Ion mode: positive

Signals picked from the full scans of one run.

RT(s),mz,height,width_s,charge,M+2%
210,110.019,1.1e1,28,-,-
210,114.972,1.5e1,8,-,-
210,169.977,1.1e1,4,-,-
211,611.154,2.9e1,3,-,-
211,159.965,1.0e1,7,-,-
212,186.962,3.0e1,17,-,-
213,130.008,1.8e1,6,-,-
213,743.207,2.4e1,3,-,-
214,163.103,9.1e0,3,-,-
214,112.015,1.4e1,3,-,-
214,111.985,1.3e1,8,-,-
215,597.152,5.0e1,3,-,-
215,245.190,1.2e1,2,-,-
216,111.020,3.0e1,23,-,-
216,130.011,1.3e1,4,-,-
216,608.108,4.6e1,2,-,-
216,607.600,3.4e1,3,1,-
216,693.079,1.2e1,4,-,-
216,145.933,1.1e1,15,-,-
217,141.962,3.0e1,18,-,-
217,437.182,2.7e1,7,-,-
218,130.164,1.1e1,6,-,-
219,128.954,4.1e1,71,-,-
219,100.511,1.0e1,14,-,-
219,565.158,9.4e0,5,-,-
220,727.211,1.6e1,4,-,-
220,112.959,1.0e1,3,-,-
220,186.958,3.0e1,10,-,-
220,444.227,1.4e1,4,-,-
220,130.014,1.1e1,5,-,-
221,159.969,1.3e1,11,-,-
221,111.985,1.4e1,7,-,-
222,401.167,3.0e1,5,-,-
222,158.005,2.8e1,6,-,-
222,616.263,2.1e1,3,-,-
223,111.024,2.9e1,9,-,-
223,141.963,2.8e1,17,-,-
224,457.117,9.5e0,3,-,-
224,102.013,1.2e1,5,-,-
224,114.975,1.2e1,7,-,-
224,236.945,9.1e0,3,-,-
224,156.970,9.1e0,5,-,-
225,117.942,1.0e1,3,-,-
225,102.018,1.4e1,6,-,-
227,603.133,4.9e1,3,-,-
227,619.103,2.2e1,5,-,-
227,1193.296,1.8e1,3,-,-
228,680.073,4.8e1,6,-,-
228,1794.361,2.7e1,2,-,-
228,1183.286,2.4e1,3,-,-
228,924.636,2.1e1,4,-,-
228,461.110,1.9e1,2,-,-
228,607.094,1.5e1,3,-,-
228,599.115,1.1e1,2,-,-
228,925.654,9.1e0,3,-,-
228,681.079,4.9e1,3,-,-
228,318.037,1.9e1,6,-,-
228,724.066,1.9e1,3,-,-
228,581.496,1.6e1,4,-,-
228,1185.264,1.3e1,5,-,-
228,1184.263,1.0e1,5,-,-
228,561.127,9.1e0,4,-,-
229,634.560,2.5e1,5,-,-
229,407.169,1.9e1,7,-,-
230,727.210,4.6e1,3,-,-
230,159.972,1.3e1,8,-,-
231,186.964,2.6e1,4,-,-
231,159.968,1.6e1,5,-,-
231,608.606,2.1e1,3,-,-
231,349.141,1.0e1,5,-,-
232,1161.307,4.7e1,3,-,-
232,158.005,2.2e1,5,-,-
232,595.129,1.2e1,5,-,-
232,600.116,2.4e1,5,-,-
232,302.216,1.1e1,4,-,-
233,1145.298,4.2e1,2,-,-
233,597.148,2.5e1,2,-,-
233,1185.258,1.3e1,2,-,-
233,548.155,3.8e1,3,-,-
233,330.547,1.6e1,4,-,-
234,114.969,1.4e1,5,-,-
234,156.973,1.0e1,4,-,-
235,209.160,4.2e1,3,-,-
235,112.018,1.8e1,7,-,-
236,609.146,3.3e1,4,-,-
236,333.045,1.7e1,5,-,-
236,667.104,2.0e1,3,-,-
236,544.036,8.4e0,4,-,-
237,130.971,4.8e1,16,-,-
237,787.206,1.4e1,2,-,-
238,640.274,2.1e1,3,-,-
238,325.141,2.4e1,3,-,-
238,159.965,1.2e1,7,-,-
239,186.959,3.2e1,6,-,-
239,130.014,1.2e1,5,-,-
239,100.512,1.0e1,7,-,-
240,145.931,1.3e1,6,-,-
242,158.007,2.5e1,5,-,-
242,209.159,2.2e1,3,-,-
242,117.961,8.4e0,4,-,-
